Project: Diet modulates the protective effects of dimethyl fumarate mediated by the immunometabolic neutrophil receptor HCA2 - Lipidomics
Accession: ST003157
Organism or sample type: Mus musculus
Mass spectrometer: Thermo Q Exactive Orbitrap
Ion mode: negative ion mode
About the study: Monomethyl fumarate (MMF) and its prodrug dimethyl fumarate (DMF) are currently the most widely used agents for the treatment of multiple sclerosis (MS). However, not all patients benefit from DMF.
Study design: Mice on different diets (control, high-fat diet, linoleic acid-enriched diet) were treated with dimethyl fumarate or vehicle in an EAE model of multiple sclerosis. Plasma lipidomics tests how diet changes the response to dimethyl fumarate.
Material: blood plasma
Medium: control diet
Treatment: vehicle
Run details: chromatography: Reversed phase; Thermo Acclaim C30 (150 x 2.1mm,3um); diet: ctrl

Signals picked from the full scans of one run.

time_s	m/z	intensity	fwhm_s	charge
1149	742.491	4.4e4	10	-
1149	902.725	4.3e4	29	1
1149	748.846	4.0e4	114	-
1149	850.905	3.9e4	94	-
1149	687.893	3.7e4	70	-
1149	700.444	3.3e4	18	-
1149	700.481	3.2e4	59	-
1149	705.433	3.2e4	86	-
1149	732.462	3.2e4	61	-
1149	918.893	3.0e4	94	-
1149	666.369	2.9e4	57	-
1149	870.807	2.7e4	158	-
1152	784.832	5.1e4	90	-
1152	1132.802	4.9e4	93	1
1152	836.891	4.5e4	97	-
1152	848.867	3.8e4	80	-
1152	802.818	3.0e4	125	-
1155	1016.808	3.2e5	14	1
1155	860.851	2.7e5	91	-
1155	928.839	2.1e5	82	1
1155	874.867	1.7e5	91	1
1155	1042.823	1.6e5	24	1
1155	942.855	1.5e5	82	1
1155	996.827	1.4e5	91	-
1155	1010.843	1.0e5	87	1
1155	850.823	9.4e4	97	-
1155	1084.797	7.9e4	14	1
1155	700.914	7.3e4	106	1
1155	864.838	6.8e4	82	-
1155	768.902	6.3e4	94	1
1155	834.852	5.8e4	79	-
1155	888.883	5.2e4	82	-
1155	902.840	5.1e4	77	-
1155	1110.809	4.7e4	24	1
1155	1152.784	4.6e4	27	1
1155	904.879	4.4e4	86	1
1155	1146.819	4.4e4	85	-
1155	809.854	4.2e4	131	-
1155	918.719	4.1e4	27	-
1155	1220.769	4.0e4	14	1
1155	916.856	3.7e4	77	-
1155	970.828	3.6e4	77	1
1155	758.872	3.4e4	93	-
1155	1288.757	3.4e4	14	1
1155	724.682	3.4e4	32	-
1155	972.868	3.1e4	90	-
1155	1068.798	3.1e4	98	-
1155	551.543	3.0e4	96	1
1155	595.861	2.9e4	75	-
1157	728.862	8.7e4	80	-
1157	918.811	8.1e4	89	1
1157	966.790	7.5e4	11	1
1157	716.844	5.8e4	82	-
1157	722.705	4.8e4	11	-
1157	768.711	4.7e4	11	1
1157	530.867	3.2e4	101	-
1157	726.880	2.9e4	75	-
1157	740.850	2.9e4	117	-
1157	1246.783	2.7e4	19	1
1160	1013.827	6.9e4	19	1
1160	612.871	4.1e4	152	-
1160	704.819	3.2e4	90	-
1160	1081.809	3.0e4	28	1
1160	330.964	3.0e4	62	-
1163	589.902	1.2e5	54	1
1163	992.809	7.6e4	17	1
1163	701.103	6.4e4	83	1
1163	442.895	5.1e4	54	-
1163	762.854	3.9e4	104	-
1163	522.916	3.8e4	52	-
1163	1086.809	3.7e4	28	1
1163	582.882	3.5e4	54	-
1163	536.885	3.5e4	52	-
1163	1039.849	3.2e4	14	1
1163	494.912	3.2e4	52	-
1163	547.958	3.0e4	62	-
1166	999.723	2.2e5	11	1
1166	316.948	1.5e5	57	-
1166	598.856	6.2e4	171	-
1166	988.729	5.1e4	14	1
1166	837.079	4.8e4	118	-
1166	646.942	4.7e4	67	-
1166	619.905	4.2e4	70	-
1166	453.927	2.9e4	57	-
1166	968.802	2.8e4	17	-
1168	534.927	3.6e5	57	-
1168	1018.821	1.3e5	30	1
1168	564.938	9.2e4	72	1
1168	512.879	6.5e4	54	-
1168	524.898	6.0e4	57	-
1168	666.843	5.7e4	121	-
1168	734.831	4.2e4	166	-
1168	558.888	3.9e4	52	-
1168	469.914	3.9e4	54	-
1168	306.919	3.1e4	54	-
1171	592.886	9.0e4	54	1
1171	769.091	5.3e4	99	1
1171	830.842	4.3e4	99	-
1171	905.067	3.5e4	108	-
1171	578.954	3.3e4	69	-
